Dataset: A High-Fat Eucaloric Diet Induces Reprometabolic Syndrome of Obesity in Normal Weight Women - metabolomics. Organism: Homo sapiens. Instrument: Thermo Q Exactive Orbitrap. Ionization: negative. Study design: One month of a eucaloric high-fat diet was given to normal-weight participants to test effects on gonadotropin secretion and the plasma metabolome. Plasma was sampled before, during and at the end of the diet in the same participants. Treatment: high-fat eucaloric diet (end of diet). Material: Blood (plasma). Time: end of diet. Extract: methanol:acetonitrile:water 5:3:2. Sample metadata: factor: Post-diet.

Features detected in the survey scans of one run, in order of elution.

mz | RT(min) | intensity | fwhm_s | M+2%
253.145 | 1.99 | 4.9e4 | 6 | -
127.075 | 1.99 | 4.8e4 | 4 | -
435.242 | 1.99 | 4.4e4 | 2 | -
257.176 | 2.00 | 2.5e5 | 5 | -
646.335 | 2.00 | 9.5e4 | 5 | -
373.242 | 2.00 | 6.7e4 | 12 | -
160.051 | 2.00 | 6.1e4 | 3 | -
636.262 | 2.00 | 6.1e4 | 6 | -
212.094 | 2.00 | 5.1e4 | 2 | -
176.082 | 2.00 | 4.2e4 | 3 | -
473.283 | 2.00 | 3.0e5 | 2 | -
887.560 | 2.00 | 6.0e4 | 8 | -
660.350 | 2.00 | 5.5e4 | 3 | -
554.303 | 2.00 | 5.0e4 | 3 | -
284.195 | 2.00 | 4.6e4 | 3 | -
99.044 | 2.00 | 3.9e4 | 4 | -
270.208 | 2.01 | 1.6e5 | 3 | -
211.127 | 2.01 | 1.2e5 | 11 | -
116.924 | 2.01 | 8.8e4 | 5 | -
299.198 | 2.01 | 7.9e4 | 2 | -
528.274 | 2.01 | 7.1e4 | 7 | -
81.044 | 2.01 | 5.0e4 | 3 | -
371.084 | 2.01 | 4.5e4 | 5 | -
195.138 | 2.01 | 4.2e4 | 2 | -
112.050 | 2.01 | 4.0e4 | 2 | -
127.014 | 2.01 | 4.0e4 | 3 | -
215.010 | 2.01 | 8.1e4 | 35 | -
111.044 | 2.01 | 3.6e4 | 7 | -
563.075 | 2.01 | 3.3e4 | 2 | -
248.961 | 2.02 | 9.0e4 | 13 | -
209.004 | 2.02 | 6.7e4 | 18 | -
381.044 | 2.02 | 5.3e4 | 2 | -
383.041 | 2.02 | 4.0e4 | 1 | -
478.294 | 2.02 | 3.8e5 | 6 | -
199.170 | 2.02 | 1.7e5 | 4 | -
343.213 | 2.02 | 1.5e5 | 3 | -
524.148 | 2.02 | 9.7e4 | 7 | -
433.237 | 2.02 | 9.4e4 | 4 | -
269.176 | 2.02 | 8.1e4 | 11 | -
526.315 | 2.02 | 7.1e4 | 6 | -
257.133 | 2.02 | 5.6e4 | 7 | -
499.127 | 2.02 | 3.7e4 | 2 | -
347.187 | 2.03 | 2.1e5 | 2 | -
599.321 | 2.03 | 8.6e4 | 4 | -
417.232 | 2.03 | 8.4e4 | 12 | -
144.922 | 2.04 | 2.5e5 | 14 | -
160.935 | 2.04 | 6.4e4 | 11 | -
297.047 | 2.04 | 2.5e5 | 2 | -
153.091 | 2.04 | 1.8e5 | 4 | -
315.058 | 2.04 | 7.7e4 | 2 | -
313.121 | 2.04 | 6.8e4 | 2 | -
319.195 | 2.04 | 6.1e4 | 8 | -
216.168 | 2.04 | 4.2e4 | 2 | -
582.378 | 2.05 | 3.5e5 | 12 | -
215.051 | 2.05 | 1.8e5 | 3 | -
191.107 | 2.05 | 1.1e5 | 8 | -
497.129 | 2.05 | 7.4e4 | 8 | -
521.119 | 2.05 | 7.0e4 | 8 | -
861.550 | 2.05 | 5.2e4 | 10 | -
431.247 | 2.05 | 5.0e4 | 9 | -
281.176 | 2.05 | 4.6e4 | 6 | -
311.014 | 2.05 | 4.5e4 | 11 | -
805.580 | 2.05 | 3.8e4 | 3 | -
568.363 | 2.05 | 3.9e5 | 16 | -
503.109 | 2.05 | 2.7e5 | 10 | 19
421.263 | 2.05 | 1.3e5 | 14 | -
803.565 | 2.05 | 1.3e5 | 25 | -
291.160 | 2.05 | 1.2e5 | 4 | -
501.111 | 2.05 | 1.0e5 | 12 | -
507.158 | 2.05 | 8.1e4 | 7 | -
437.291 | 2.05 | 7.6e4 | 3 | -
612.331 | 2.05 | 7.6e4 | 5 | -
157.900 | 2.05 | 6.9e4 | 9 | -
371.226 | 2.05 | 6.5e4 | 13 | -
451.307 | 2.05 | 6.2e4 | 2 | -
652.384 | 2.05 | 5.2e4 | 10 | -
435.242 | 2.05 | 4.6e4 | 5 | -
229.144 | 2.05 | 4.4e4 | 2 | -
187.097 | 2.05 | 3.8e4 | 2 | -
327.181 | 2.05 | 3.7e4 | 2 | -
213.149 | 2.06 | 2.3e5 | 13 | -
142.019 | 2.06 | 1.6e5 | 22 | -
262.976 | 2.06 | 6.2e4 | 6 | -
528.310 | 2.06 | 6.0e4 | 9 | -
142.040 | 2.06 | 5.9e4 | 4 | -
359.245 | 2.06 | 5.2e4 | 5 | -
286.087 | 2.06 | 5.0e4 | 5 | -
237.150 | 2.06 | 4.9e4 | 3 | -
225.025 | 2.07 | 1.6e5 | 2 | -
311.118 | 2.07 | 1.4e5 | 7 | -
91.021 | 2.07 | 9.1e4 | 2 | -
538.315 | 2.07 | 6.7e4 | 7 | -
185.154 | 2.07 | 5.0e4 | 4 | -
294.179 | 2.07 | 4.5e4 | 2 | -
131.070 | 2.07 | 4.3e4 | 3 | -
225.149 | 2.07 | 3.6e4 | 3 | -
224.027 | 2.08 | 2.1e5 | 2 | -
285.066 | 2.08 | 2.1e5 | 2 | -
299.187 | 2.08 | 7.8e4 | 5 | -
446.140 | 2.08 | 5.3e4 | 9 | -
